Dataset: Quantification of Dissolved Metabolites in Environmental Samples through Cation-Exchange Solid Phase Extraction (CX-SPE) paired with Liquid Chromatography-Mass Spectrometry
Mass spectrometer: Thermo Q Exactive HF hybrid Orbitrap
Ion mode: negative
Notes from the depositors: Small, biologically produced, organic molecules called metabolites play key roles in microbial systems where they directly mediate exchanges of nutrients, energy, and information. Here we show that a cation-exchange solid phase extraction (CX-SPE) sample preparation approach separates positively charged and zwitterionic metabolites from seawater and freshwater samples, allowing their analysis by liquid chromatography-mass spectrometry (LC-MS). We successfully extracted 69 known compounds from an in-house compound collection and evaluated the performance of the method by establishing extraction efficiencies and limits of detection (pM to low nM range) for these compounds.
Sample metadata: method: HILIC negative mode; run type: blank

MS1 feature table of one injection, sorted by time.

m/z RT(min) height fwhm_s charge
114.935 19.88 7.9e4 11 -
155.988 19.88 6.0e4 19 -
374.927 19.88 5.2e4 15 -
61.027 19.93 4.9e4 26 -
164.057 19.99 5.3e4 30 -
96.976 20.04 3.4e5 32 -
104.024 20.04 1.0e5 24 -
137.071 20.04 5.3e4 10 -
205.997 20.06 6.5e4 19 -
61.027 20.06 4.8e4 10 -
166.957 20.09 2.0e5 373 -
202.991 20.11 1.7e5 17 -
61.017 20.11 1.0e5 20 -
137.046 20.14 1.1e5 51 -
206.068 20.14 6.0e4 14 -
506.833 20.14 4.8e4 96 -
114.935 20.17 8.5e4 26 -
151.070 20.19 4.7e4 85 -
144.975 20.21 1.6e5 373 -
214.081 20.26 1.2e5 8 -
125.899 20.26 6.1e4 37 -
204.913 20.34 8.0e4 98 -
97.040 20.41 3.3e5 32 -
190.073 20.41 2.1e5 127 -
94.004 20.41 1.6e5 15 -
84.019 20.41 1.5e5 31 -
191.094 20.41 1.1e5 18 -
165.078 20.41 1.1e5 45 -
200.058 20.41 1.1e5 26 -
176.083 20.41 7.5e4 35 -
269.117 20.41 5.0e4 21 -
152.082 20.41 4.9e4 11 -
122.967 20.42 3.7e5 351 -
125.035 20.42 3.2e5 12 -
186.078 20.42 3.1e5 127 -
89.014 20.42 3.0e5 5 -
133.040 20.42 2.8e5 39 -
146.035 20.42 2.7e5 15 -
146.072 20.42 2.5e5 15 -
96.056 20.42 1.8e5 126 -
216.089 20.42 1.7e5 15 -
173.083 20.42 1.7e5 127 -
178.062 20.42 1.6e5 15 -
174.067 20.42 1.5e5 62 -
108.056 20.42 1.5e5 32 -
205.073 20.42 1.3e5 15 -
117.020 20.42 1.3e5 4 -
210.079 20.42 1.3e5 15 -
161.083 20.42 1.2e5 32 -
119.061 20.42 1.2e5 49 -
164.082 20.42 1.2e5 48 -
115.029 20.42 1.1e5 12 -
169.052 20.42 1.1e5 5 -
142.040 20.42 1.1e5 16 -
183.067 20.42 1.0e5 96 -
156.056 20.42 9.8e4 59 -
117.045 20.42 9.8e4 23 -
200.094 20.42 9.4e4 6 -
174.078 20.42 9.0e4 18 -
204.089 20.42 8.8e4 23 -
84.027 20.42 8.8e4 32 -
180.077 20.42 8.5e4 32 -
230.105 20.42 8.4e4 31 -
122.071 20.42 8.2e4 10 -
211.074 20.42 7.7e4 12 -
61.998 20.42 7.6e4 55 -
229.085 20.42 7.6e4 42 -
185.047 20.42 7.6e4 21 -
99.055 20.42 7.4e4 34 -
220.084 20.42 7.2e4 15 -
244.085 20.42 7.2e4 5 -
242.105 20.42 7.0e4 18 -
182.047 20.42 6.7e4 7 -
123.030 20.42 6.7e4 14 -
172.071 20.42 6.5e4 6 -
95.060 20.42 6.2e4 19 -
92.013 20.42 5.4e4 14 -
153.066 20.42 5.3e4 33 -
123.067 20.42 5.2e4 16 -
186.067 20.42 5.0e4 20 -
257.116 20.42 5.0e4 40 -
246.100 20.42 4.9e4 41 -
223.074 20.42 4.8e4 13 -
178.073 20.42 4.7e4 35 -
253.085 20.42 4.7e4 24 -
256.086 20.42 4.6e4 51 -
96.969 20.44 1.6e5 151 -
476.829 20.44 4.6e4 9 -
190.991 20.47 5.3e4 22 -
104.024 20.49 1.2e5 15 -
154.062 20.49 1.0e5 15 -
224.094 20.49 5.5e4 51 -
125.071 20.49 5.4e4 47 -
121.059 20.49 5.3e4 58 -
96.987 20.49 5.3e4 84 -
160.070 20.49 5.0e4 69 -
168.077 20.51 6.4e4 14 -
101.023 20.55 1.6e5 293 -
436.836 20.55 6.6e4 91 -
103.039 20.55 4.7e4 5 -
